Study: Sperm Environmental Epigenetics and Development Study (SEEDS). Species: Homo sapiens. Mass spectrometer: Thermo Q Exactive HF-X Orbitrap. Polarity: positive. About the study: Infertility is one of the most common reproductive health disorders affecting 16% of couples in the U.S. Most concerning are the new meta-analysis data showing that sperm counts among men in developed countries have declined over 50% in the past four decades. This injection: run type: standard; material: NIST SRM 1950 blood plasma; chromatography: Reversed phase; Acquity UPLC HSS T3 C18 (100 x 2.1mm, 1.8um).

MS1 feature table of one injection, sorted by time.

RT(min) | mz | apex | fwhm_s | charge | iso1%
7.50 | 115.087 | 1.4e5 | 11 | - | -
7.53 | 241.068 | 3.3e6 | 6 | - | -
7.53 | 159.065 | 8.8e5 | 5 | - | -
7.53 | 105.073 | 8.5e5 | 114 | - | -
7.55 | 91.039 | 7.8e6 | 45 | - | -
7.55 | 174.032 | 1.2e6 | 380 | - | -
7.55 | 181.049 | 2.8e5 | 17 | - | -
7.55 | 194.117 | 2.6e5 | 33 | - | -
7.55 | 148.002 | 1.6e5 | 28 | - | -
7.58 | 225.110 | 4.9e5 | 14 | - | -
7.58 | 139.070 | 3.3e5 | 60 | - | -
7.58 | 265.104 | 1.9e5 | 9 | - | -
7.58 | 158.081 | 1.7e5 | 22 | - | -
7.61 | 128.107 | 4.7e5 | 20 | - | -
7.61 | 150.089 | 2.9e5 | 15 | - | -
7.61 | 108.959 | 1.5e5 | 19 | - | -
7.63 | 256.945 | 5.8e5 | 220 | - | -
7.63 | 123.055 | 1.8e5 | 26 | - | -
7.63 | 467.874 | 1.8e5 | 85 | - | -
7.63 | 226.951 | 1.5e5 | 36 | - | -
7.63 | 185.029 | 1.4e5 | 17 | - | -
7.66 | 149.003 | 1.2e6 | 14 | - | -
7.66 | 126.055 | 5.3e5 | 26 | - | -
7.66 | 173.025 | 2.6e5 | 14 | - | -
7.66 | 106.086 | 1.4e5 | 15 | - | -
7.68 | 84.960 | 9.7e6 | 20 | - | -
7.68 | 197.078 | 6.6e6 | 6 | 1 | 9
7.68 | 172.033 | 2.9e6 | 417 | - | -
7.68 | 203.128 | 1.1e6 | 8 | - | -
7.68 | 189.112 | 7.8e5 | 6 | - | -
7.68 | 175.988 | 6.5e5 | 23 | - | -
7.68 | 245.070 | 6.2e5 | 9 | - | -
7.68 | 157.086 | 3.3e5 | 11 | - | -
7.68 | 177.089 | 2.2e5 | 22 | - | -
7.68 | 105.040 | 1.9e5 | 114 | - | -
7.68 | 202.047 | 1.7e5 | 22 | - | -
7.68 | 199.058 | 1.7e5 | 14 | - | -
7.68 | 127.087 | 1.6e5 | 19 | - | -
7.68 | 184.973 | 1.6e5 | 15 | - | -
7.71 | 89.940 | 1.8e5 | 12 | - | -
7.71 | 147.077 | 1.5e5 | 11 | - | -
7.73 | 271.115 | 6.3e5 | 9 | - | -
7.73 | 179.104 | 6.1e5 | 19 | - | -
7.73 | 221.078 | 2.5e5 | 23 | - | -
7.76 | 149.003 | 1.3e6 | 16 | - | -
7.76 | 143.034 | 7.4e5 | 23 | - | -
7.79 | 171.034 | 3.3e6 | 378 | - | -
7.79 | 481.262 | 1.3e6 | 5 | - | -
7.79 | 139.070 | 3.6e5 | 40 | - | -
7.79 | 163.973 | 2.1e5 | 71 | - | -
7.79 | 142.949 | 2.0e5 | 57 | - | -
7.79 | 197.117 | 2.0e5 | 12 | - | -
7.79 | 112.039 | 1.6e5 | 9 | - | -
7.79 | 217.000 | 1.5e5 | 15 | - | -
7.79 | 175.977 | 1.4e5 | 19 | - | -
7.81 | 149.009 | 5.4e5 | 65 | - | -
7.81 | 356.207 | 5.2e5 | 6 | - | -
7.81 | 129.091 | 4.1e5 | 109 | - | -
7.81 | 181.050 | 3.6e5 | 31 | - | -
7.84 | 213.110 | 1.6e6 | 11 | - | -
7.84 | 95.086 | 1.3e6 | 14 | - | -
7.84 | 151.073 | 4.4e5 | 25 | - | -
7.84 | 173.117 | 4.2e5 | 11 | - | -
7.84 | 229.075 | 2.7e5 | 8 | - | -
7.84 | 239.059 | 2.4e5 | 11 | - | -
7.84 | 248.034 | 1.8e5 | 28 | - | -
7.86 | 181.084 | 2.3e6 | 14 | 1 | 8
7.86 | 285.131 | 2.6e5 | 22 | - | -
7.89 | 84.960 | 9.2e6 | 9 | - | -
7.89 | 195.063 | 1.0e6 | 12 | - | -
7.89 | 149.016 | 7.1e5 | 28 | - | -
7.89 | 146.060 | 4.1e5 | 9 | - | -
7.89 | 267.120 | 3.6e5 | 26 | - | -
7.89 | 155.070 | 3.5e5 | 14 | - | -
7.89 | 149.060 | 1.8e5 | 6 | - | -
7.89 | 108.959 | 1.7e5 | 17 | - | -
7.91 | 142.123 | 3.2e5 | 19 | - | -
7.94 | 231.970 | 1.3e5 | 8 | - | -
7.97 | 225.043 | 2.8e6 | 6 | - | -
7.97 | 208.990 | 4.7e5 | 8 | - | -
7.97 | 94.041 | 3.0e5 | 9 | - | -
7.97 | 177.089 | 1.9e5 | 11 | - | -
7.99 | 241.105 | 6.0e5 | 6 | - | -
7.99 | 137.059 | 1.6e5 | 30 | - | -
8.02 | 113.096 | 2.2e5 | 134 | - | -
8.02 | 117.102 | 1.7e5 | 28 | - | -
8.02 | 130.123 | 1.6e5 | 9 | - | -
8.04 | 183.099 | 1.3e6 | 9 | - | -
8.04 | 141.091 | 7.3e5 | 14 | - | -
8.04 | 249.110 | 2.3e5 | 9 | - | -
8.04 | 120.056 | 1.9e5 | 43 | - | -
8.04 | 158.118 | 1.6e5 | 39 | - | -
8.04 | 127.112 | 1.5e5 | 14 | - | -
8.07 | 102.970 | 2.2e6 | 37 | - | -
8.07 | 237.110 | 1.5e6 | 8 | - | -
8.07 | 241.038 | 6.5e5 | 11 | - | -
8.07 | 163.073 | 4.4e5 | 9 | - | -
8.07 | 391.284 | 2.1e5 | 78 | - | -
8.07 | 308.936 | 2.0e5 | 22 | - | -
8.07 | 202.047 | 1.8e5 | 37 | - | -
8.07 | 140.032 | 1.6e5 | 25 | - | -
8.07 | 75.081 | 1.5e5 | 17 | - | -
8.10 | 143.034 | 7.7e5 | 16 | - | -
8.10 | 175.988 | 5.7e5 | 11 | - | -
8.10 | 201.024 | 3.6e5 | 341 | - | -
8.10 | 217.000 | 1.9e5 | 48 | - | -
8.10 | 106.086 | 1.7e5 | 29 | - | -
8.10 | 174.128 | 1.7e5 | 9 | - | -
8.10 | 112.076 | 1.7e5 | 26 | - | -
8.12 | 91.039 | 7.6e6 | 46 | - | -
8.12 | 221.115 | 8.3e5 | 8 | - | -
8.12 | 142.949 | 2.2e5 | 40 | - | -
8.12 | 125.021 | 1.7e5 | 9 | - | -
8.15 | 73.065 | 7.4e6 | 78 | - | -
8.15 | 167.107 | 2.7e6 | 6 | - | -
8.15 | 139.112 | 2.5e6 | 26 | 1 | 10
8.15 | 174.029 | 2.2e6 | 382 | - | -
8.15 | 185.117 | 1.7e6 | 6 | - | -
8.15 | 115.075 | 9.1e5 | 11 | - | -
8.15 | 121.101 | 8.8e5 | 9 | - | -
8.15 | 107.086 | 6.5e5 | 8 | - | -
8.15 | 185.057 | 5.8e5 | 6 | - | -
8.15 | 243.120 | 2.2e5 | 11 | - | -
8.15 | 105.070 | 2.0e5 | 9 | - | -
8.18 | 286.201 | 6.5e6 | 8 | - | -
8.18 | 163.075 | 9.8e5 | 6 | - | -
8.18 | 219.016 | 1.8e5 | 20 | - | -
8.18 | 146.060 | 1.7e5 | 11 | - | -
8.20 | 89.940 | 1.7e5 | 28 | - | -
8.23 | 126.055 | 5.7e5 | 81 | - | -
8.23 | 207.967 | 2.0e5 | 140 | - | -
8.23 | 141.072 | 1.9e5 | 14 | - | -
8.23 | 178.011 | 1.7e5 | 16 | - | -
8.23 | 299.062 | 1.6e5 | 25 | - | -
8.25 | 149.003 | 1.2e6 | 19 | - | -
8.25 | 175.988 | 5.6e5 | 9 | - | -
8.25 | 88.953 | 1.8e5 | 25 | - | -
8.25 | 293.935 | 1.5e5 | 14 | - | -
8.28 | 175.033 | 2.9e5 | 137 | - | -
8.28 | 129.102 | 2.1e5 | 36 | - | -
8.28 | 140.071 | 1.7e5 | 16 | - | -
8.30 | 237.110 | 1.5e6 | 7 | - | -
8.30 | 164.988 | 6.6e5 | 72 | - | -
8.30 | 152.071 | 2.8e5 | 80 | - | -
8.30 | 156.033 | 1.8e5 | 26 | - | -
8.30 | 181.002 | 1.5e5 | 20 | - | -
8.30 | 185.030 | 1.5e5 | 9 | - | -
8.30 | 147.077 | 1.5e5 | 14 | - | -
8.33 | 286.201 | 1.2e6 | 6 | - | -
8.33 | 143.999 | 3.1e5 | 518 | - | -
8.33 | 173.033 | 2.9e5 | 99 | - | -
8.33 | 141.066 | 1.8e5 | 73 | - | -
8.36 | 137.059 | 2.6e5 | 29 | - | -
8.36 | 160.133 | 1.8e5 | 17 | - | -
8.38 | 209.115 | 1.6e6 | 10 | - | -
8.38 | 223.130 | 1.5e6 | 11 | - | -
8.38 | 241.141 | 9.8e5 | 10 | - | -
8.38 | 169.122 | 5.3e5 | 11 | - | -
8.38 | 177.089 | 4.6e5 | 18 | - | -
8.38 | 272.917 | 3.3e5 | 267 | - | -
8.38 | 163.981 | 2.1e5 | 28 | - | -
8.38 | 239.059 | 1.9e5 | 15 | - | -
8.38 | 167.058 | 1.8e5 | 14 | - | -
8.40 | 185.115 | 3.7e6 | 5 | - | -
8.40 | 149.003 | 1.2e6 | 23 | - | -
8.40 | 191.104 | 7.8e5 | 11 | - | -
8.40 | 167.104 | 7.2e5 | 9 | - | -
8.40 | 141.091 | 6.1e5 | 15 | - | -
8.40 | 151.112 | 5.4e5 | 15 | - | -
8.40 | 255.120 | 3.6e5 | 9 | - | -
8.40 | 181.050 | 3.3e5 | 28 | - | -
8.40 | 269.136 | 2.3e5 | 20 | - | -
8.40 | 120.056 | 2.0e5 | 17 | - | -
8.40 | 133.003 | 1.8e5 | 28 | - | -
8.43 | 166.086 | 2.4e5 | 43 | - | -
8.43 | 116.978 | 1.7e5 | 14 | - | -
8.48 | 277.141 | 1.3e6 | 5 | - | -
8.51 | 195.099 | 4.1e6 | 6 | 1 | 8
8.51 | 723.858 | 1.3e6 | 6 | - | -
8.51 | 249.110 | 3.0e5 | 29 | - | -
8.51 | 187.133 | 2.3e5 | 11 | - | -
8.51 | 128.964 | 1.8e5 | 38 | - | -
8.53 | 579.488 | 7.9e5 | 6 | - | -
8.53 | 723.607 | 6.9e5 | 6 | 2 | 101
8.53 | 175.988 | 5.8e5 | 17 | - | -
8.53 | 107.028 | 1.7e5 | 31 | - | -
8.53 | 143.069 | 1.6e5 | 23 | - | -
8.56 | 235.094 | 8.4e5 | 6 | - | -
8.56 | 153.992 | 1.7e5 | 18 | - | -
8.61 | 152.017 | 6.0e5 | 6 | - | -
8.61 | 143.034 | 5.9e5 | 6 | - | -
8.61 | 205.084 | 3.7e5 | 23 | - | -
8.63 | 173.024 | 2.6e5 | 227 | - | -
8.63 | 89.940 | 1.6e5 | 9 | - | -
8.66 | 103.075 | 4.3e6 | 121 | 1 | 6
8.66 | 161.012 | 3.2e6 | 112 | - | -
8.66 | 158.964 | 1.5e6 | 587 | - | -
8.66 | 239.125 | 1.5e6 | 9 | - | -
8.66 | 213.959 | 4.8e5 | 575 | - | -
8.66 | 105.040 | 2.3e5 | 72 | - | -
